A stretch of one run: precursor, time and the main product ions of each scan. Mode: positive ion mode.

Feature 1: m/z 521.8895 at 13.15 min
1. m=520.363 h=36
2. m=519.362 h=59
3. m=505.340 h=48
4. m=432.182 h=21
5. m=429.283 h=55
6. m=371.243 h=20
7. m=369.270 h=37
8. m=313.203 h=21
9. m=311.216 h=25
10. m=289.238 h=27
11. m=233.171 h=20
12. m=231.195 h=25
13. m=191.122 h=22
14. m=175.134 h=27
15. m=174.156 h=33
16. m=173.155 h=100
17. m=117.092 h=77
18. m=115.116 h=21

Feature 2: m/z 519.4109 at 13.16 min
1. m=517.415 h=21
2. m=516.368 h=12
3. m=505.341 h=13
4. m=485.350 h=23
5. m=477.330 h=11
6. m=461.359 h=20
7. m=429.274 h=13
8. m=390.256 h=11
9. m=370.273 h=11
10. m=233.174 h=17
11. m=231.198 h=31
12. m=214.150 h=11
13. m=173.154 h=100
14. m=167.071 h=11
15. m=135.113 h=12
16. m=128.102 h=11
17. m=117.092 h=14
18. m=115.072 h=12

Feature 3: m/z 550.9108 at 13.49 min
1. m=543.392 h=20
2. m=487.338 h=8
3. m=445.318 h=10
4. m=429.283 h=10
5. m=427.311 h=9
6. m=407.296 h=9
7. m=369.264 h=22
8. m=289.240 h=14
9. m=234.182 h=9
10. m=233.171 h=23
11. m=231.197 h=27
12. m=227.197 h=12
13. m=185.135 h=12
14. m=175.134 h=15
15. m=174.155 h=10
16. m=173.154 h=100
17. m=117.090 h=26
18. m=115.110 h=51

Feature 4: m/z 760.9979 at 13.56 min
1. m=760.988 h=100
2. m=759.498 h=5
3. m=759.009 h=8
4. m=758.507 h=11
5. m=758.008 h=11
6. m=377.213 h=4
7. m=333.187 h=6
8. m=283.175 h=4
9. m=232.131 h=3
10. m=221.138 h=4
11. m=210.116 h=8
12. m=188.101 h=10
13. m=178.114 h=3
14. m=177.111 h=11
15. m=166.089 h=9
16. m=144.077 h=10
17. m=133.086 h=12
18. m=117.090 h=4

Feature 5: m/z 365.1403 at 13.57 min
1. m=365.138 h=100
2. m=347.192 h=6
3. m=322.189 h=4
4. m=321.240 h=7
5. m=304.267 h=5
6. m=295.107 h=5
7. m=243.100 h=4
8. m=237.106 h=7
9. m=193.084 h=5
10. m=106.036 h=5

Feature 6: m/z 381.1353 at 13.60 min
1. m=381.131 h=100
2. m=379.289 h=5
3. m=379.184 h=6
4. m=341.214 h=4
5. m=336.228 h=8
6. m=336.200 h=5
7. m=321.327 h=3
8. m=296.175 h=3
9. m=291.176 h=5
10. m=280.183 h=5
11. m=279.191 h=4
12. m=279.160 h=3
13. m=250.157 h=3
14. m=212.173 h=4
15. m=161.092 h=3
16. m=133.084 h=3
17. m=113.062 h=5
18. m=112.075 h=4

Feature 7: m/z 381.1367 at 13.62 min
1. m=381.132 h=100
2. m=337.225 h=4
3. m=336.227 h=6
4. m=319.153 h=4
5. m=305.038 h=4
6. m=291.162 h=10
7. m=281.170 h=4
8. m=279.169 h=6
9. m=236.130 h=3
10. m=234.113 h=4
11. m=231.084 h=3
12. m=222.111 h=5
13. m=221.113 h=6
14. m=180.115 h=3
15. m=160.079 h=3
16. m=157.137 h=4
17. m=136.094 h=4
18. m=126.092 h=3

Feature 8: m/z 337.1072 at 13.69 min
1. m=337.106 h=100
2. m=335.347 h=14
3. m=335.224 h=6
4. m=335.188 h=9
5. m=335.157 h=7
6. m=294.171 h=10
7. m=292.154 h=6
8. m=291.166 h=7
9. m=290.232 h=7
10. m=278.186 h=6
11. m=275.095 h=9
12. m=260.130 h=6
13. m=236.124 h=6
14. m=226.114 h=7
15. m=207.094 h=6
16. m=179.122 h=8
17. m=160.009 h=8
18. m=143.087 h=7

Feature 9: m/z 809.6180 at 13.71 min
1. m=809.615 h=15
2. m=807.569 h=9
3. m=806.026 h=13
4. m=805.516 h=9
5. m=301.216 h=8
6. m=291.216 h=9
7. m=289.236 h=15
8. m=243.178 h=10
9. m=233.176 h=30
10. m=232.200 h=10
11. m=231.195 h=42
12. m=214.157 h=18
13. m=185.134 h=13
14. m=175.132 h=25
15. m=174.157 h=14
16. m=173.154 h=100
17. m=117.090 h=35
18. m=115.113 h=22

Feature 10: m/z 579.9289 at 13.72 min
1. m=578.399 h=8
2. m=561.382 h=9
3. m=559.012 h=17
4. m=543.393 h=8
5. m=504.345 h=7
6. m=429.286 h=9
7. m=371.244 h=7
8. m=369.260 h=14
9. m=337.112 h=8
10. m=289.239 h=8
11. m=233.177 h=23
12. m=231.200 h=12
13. m=175.134 h=34
14. m=174.158 h=12
15. m=173.154 h=100
16. m=133.086 h=18
17. m=117.090 h=16
18. m=115.111 h=16

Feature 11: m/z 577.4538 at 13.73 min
1. m=575.427 h=30
2. m=575.382 h=14
3. m=574.423 h=10
4. m=554.433 h=9
5. m=505.333 h=10
6. m=447.288 h=11
7. m=429.290 h=12
8. m=427.309 h=11
9. m=371.232 h=12
10. m=349.276 h=8
11. m=317.174 h=10
12. m=233.174 h=39
13. m=231.200 h=26
14. m=175.128 h=33
15. m=174.160 h=13
16. m=173.154 h=100
17. m=117.091 h=34
18. m=115.113 h=44

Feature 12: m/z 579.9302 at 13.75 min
1. m=505.339 h=9
2. m=487.328 h=12
3. m=479.272 h=8
4. m=429.286 h=10
5. m=371.237 h=11
6. m=369.255 h=15
7. m=313.200 h=10
8. m=233.176 h=16
9. m=231.197 h=28
10. m=214.160 h=11
11. m=176.137 h=11
12. m=175.133 h=21
13. m=174.159 h=13
14. m=173.154 h=100
15. m=133.086 h=11
16. m=117.091 h=20
17. m=115.112 h=54
18. m=115.078 h=13

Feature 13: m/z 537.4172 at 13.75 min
1. m=537.411 h=100
2. m=520.438 h=1
3. m=433.799 h=1
4. m=424.134 h=1
5. m=405.842 h=1
6. m=377.210 h=1
7. m=373.255 h=1
8. m=325.298 h=1
9. m=282.276 h=5
10. m=262.254 h=2
11. m=256.156 h=2
12. m=255.154 h=13
13. m=225.076 h=1
14. m=197.113 h=1
15. m=181.078 h=1
16. m=133.079 h=1
17. m=131.009 h=1
18. m=95.095 h=1

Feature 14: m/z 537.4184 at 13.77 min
1. m=537.412 h=100
2. m=535.380 h=1
3. m=518.395 h=1
4. m=361.224 h=1
5. m=329.001 h=1
6. m=282.279 h=3
7. m=275.121 h=1
8. m=262.250 h=3
9. m=256.164 h=2
10. m=255.155 h=13
11. m=239.142 h=1
12. m=198.115 h=1
13. m=192.988 h=1
14. m=188.103 h=1
15. m=165.088 h=1
16. m=133.082 h=1
17. m=111.105 h=1
18. m=102.131 h=2

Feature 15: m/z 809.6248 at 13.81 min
1. m=748.565 h=10
2. m=463.356 h=10
3. m=429.279 h=12
4. m=405.312 h=9
5. m=371.237 h=8
6. m=289.235 h=15
7. m=249.206 h=10
8. m=243.174 h=15
9. m=233.173 h=27
10. m=232.199 h=15
11. m=231.193 h=38
12. m=214.153 h=30
13. m=185.130 h=15
14. m=175.132 h=31
15. m=174.156 h=10
16. m=173.153 h=100
17. m=117.091 h=26
18. m=115.111 h=24

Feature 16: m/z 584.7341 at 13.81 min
1. m=582.903 h=81
2. m=582.400 h=100
3. m=333.184 h=3
4. m=289.163 h=4
5. m=188.104 h=3
6. m=177.112 h=9
7. m=133.086 h=8

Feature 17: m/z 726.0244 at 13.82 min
1. m=726.015 h=16
2. m=679.464 h=22
3. m=563.371 h=28
4. m=505.339 h=27
5. m=503.323 h=19
6. m=447.292 h=20
7. m=445.276 h=19
8. m=389.248 h=33
9. m=349.261 h=33
10. m=336.148 h=17
11. m=313.199 h=26
12. m=291.220 h=34
13. m=244.166 h=19
14. m=233.174 h=100
15. m=215.145 h=23
16. m=177.111 h=18
17. m=175.133 h=88
18. m=117.091 h=75

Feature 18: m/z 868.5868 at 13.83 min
1. m=866.092 h=37
2. m=865.595 h=28
3. m=377.210 h=22
4. m=357.335 h=17
5. m=309.188 h=13
6. m=276.158 h=19
7. m=269.291 h=15
8. m=254.139 h=25
9. m=232.123 h=14
10. m=221.135 h=30
11. m=199.126 h=13
12. m=199.101 h=12
13. m=188.104 h=16
14. m=177.114 h=100
15. m=159.100 h=20
16. m=144.072 h=13
17. m=133.085 h=82
18. m=117.089 h=18

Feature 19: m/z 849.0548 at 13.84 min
1. m=847.534 h=45
2. m=847.077 h=40
3. m=846.557 h=81
4. m=846.050 h=33
5. m=845.588 h=35
6. m=814.565 h=47
7. m=445.123 h=46
8. m=429.083 h=48
9. m=372.099 h=38
10. m=371.100 h=83
11. m=356.064 h=35
12. m=355.066 h=100
13. m=299.056 h=31
14. m=265.169 h=37
15. m=188.102 h=66
16. m=177.111 h=57
17. m=166.091 h=29
18. m=133.083 h=59

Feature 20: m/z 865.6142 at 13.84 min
1. m=863.613 h=18
2. m=377.219 h=16
3. m=313.308 h=32
4. m=309.185 h=29
5. m=300.222 h=17
6. m=283.173 h=17
7. m=265.162 h=16
8. m=254.138 h=16
9. m=232.131 h=24
10. m=221.138 h=46
11. m=210.114 h=26
12. m=199.124 h=23
13. m=197.107 h=16
14. m=188.103 h=30
15. m=177.111 h=99
16. m=166.088 h=19
17. m=133.086 h=100
18. m=117.090 h=28

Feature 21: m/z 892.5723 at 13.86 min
1. m=892.563 h=100
2. m=890.580 h=17
3. m=890.086 h=23
4. m=889.663 h=5
5. m=888.112 h=4
6. m=863.600 h=3
7. m=421.249 h=4
8. m=345.253 h=4
9. m=289.157 h=4
10. m=276.158 h=4
11. m=232.131 h=5
12. m=210.114 h=7
13. m=197.110 h=4
14. m=188.106 h=7
15. m=177.109 h=7
16. m=166.091 h=5
17. m=144.083 h=4
18. m=133.086 h=9

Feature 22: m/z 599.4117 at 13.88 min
1. m=597.384 h=12
2. m=596.489 h=17
3. m=567.305 h=17
4. m=421.238 h=21
5. m=399.265 h=13
6. m=377.216 h=25
7. m=333.185 h=22
8. m=311.295 h=15
9. m=283.175 h=25
10. m=254.142 h=14
11. m=221.141 h=32
12. m=177.113 h=49
13. m=175.099 h=12
14. m=166.089 h=23
15. m=144.076 h=12
16. m=134.088 h=18
17. m=133.086 h=100
18. m=124.082 h=14

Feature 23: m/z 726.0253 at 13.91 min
1. m=724.460 h=58
2. m=679.475 h=41
3. m=619.391 h=37
4. m=563.380 h=59
5. m=545.349 h=38
6. m=505.327 h=46
7. m=447.305 h=84
8. m=262.246 h=39
9. m=233.169 h=68
10. m=215.151 h=61
11. m=186.124 h=55
12. m=177.122 h=54
13. m=176.134 h=60
14. m=175.130 h=100
15. m=137.057 h=41
16. m=117.091 h=100
17. m=115.077 h=49
18. m=109.099 h=41

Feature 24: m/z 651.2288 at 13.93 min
1. m=649.458 h=5
2. m=649.395 h=4
3. m=648.444 h=10
4. m=632.046 h=3
5. m=339.109 h=3
6. m=338.109 h=23
7. m=337.105 h=100
8. m=337.055 h=4
9. m=235.127 h=3
10. m=165.047 h=4

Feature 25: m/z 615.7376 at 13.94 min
1. m=613.433 h=24
2. m=613.356 h=25
3. m=471.329 h=16
4. m=421.258 h=18
5. m=377.221 h=22
6. m=333.175 h=40
7. m=311.293 h=16
8. m=289.168 h=22
9. m=283.172 h=19
10. m=221.133 h=17
11. m=210.116 h=16
12. m=188.104 h=37
13. m=178.118 h=31
14. m=177.110 h=50
15. m=166.091 h=41
16. m=144.073 h=33
17. m=133.087 h=100
18. m=102.068 h=23

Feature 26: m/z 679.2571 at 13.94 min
1. m=677.436 h=6
2. m=677.407 h=7
3. m=608.359 h=4
4. m=607.400 h=5
5. m=602.722 h=7
6. m=591.273 h=4
7. m=551.331 h=5
8. m=495.272 h=7
9. m=465.330 h=4
10. m=367.139 h=4
11. m=366.140 h=27
12. m=365.135 h=100
13. m=339.105 h=4
14. m=338.109 h=8
15. m=337.105 h=35
16. m=243.095 h=7
17. m=240.137 h=4
18. m=195.122 h=5

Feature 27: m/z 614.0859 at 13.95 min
1. m=612.422 h=28
2. m=611.925 h=60
3. m=611.426 h=82
4. m=611.289 h=37
5. m=485.340 h=29
6. m=377.206 h=38
7. m=284.173 h=46
8. m=283.176 h=30
9. m=221.134 h=56
10. m=210.112 h=52
11. m=201.110 h=29
12. m=188.102 h=30
13. m=181.096 h=28
14. m=177.113 h=69
15. m=155.093 h=35
16. m=144.077 h=47
17. m=133.086 h=100
18. m=124.087 h=28

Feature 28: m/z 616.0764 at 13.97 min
1. m=614.475 h=29
2. m=613.461 h=26
3. m=613.345 h=40
4. m=612.424 h=34
5. m=570.320 h=26
6. m=421.245 h=40
7. m=383.181 h=24
8. m=377.210 h=24
9. m=333.189 h=41
10. m=312.297 h=24
11. m=289.168 h=34
12. m=199.092 h=29
13. m=188.103 h=57
14. m=186.116 h=24
15. m=177.110 h=100
16. m=166.090 h=75
17. m=133.086 h=46
18. m=102.069 h=34

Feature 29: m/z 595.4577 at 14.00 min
1. m=595.450 h=100
2. m=593.466 h=2
3. m=575.061 h=2
4. m=552.535 h=2
5. m=337.106 h=2
6. m=315.204 h=2
7. m=313.198 h=10
8. m=310.315 h=8
9. m=309.328 h=2
10. m=283.174 h=2
11. m=283.116 h=2
12. m=278.152 h=2
13. m=271.155 h=2
14. m=255.154 h=5
15. m=239.142 h=2
16. m=179.130 h=2
17. m=173.131 h=2
18. m=120.983 h=2

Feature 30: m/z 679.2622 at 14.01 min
1. m=677.489 h=6
2. m=617.369 h=3
3. m=551.326 h=5
4. m=495.257 h=4
5. m=367.137 h=5
6. m=366.137 h=18
7. m=365.133 h=100
8. m=338.104 h=8
9. m=337.100 h=32
10. m=198.860 h=4

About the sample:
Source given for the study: Colostethus panamansis
Mass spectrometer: maXis
Sample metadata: medium: R2A broth; extract: ethyl acetate; setting: ventral skin
Data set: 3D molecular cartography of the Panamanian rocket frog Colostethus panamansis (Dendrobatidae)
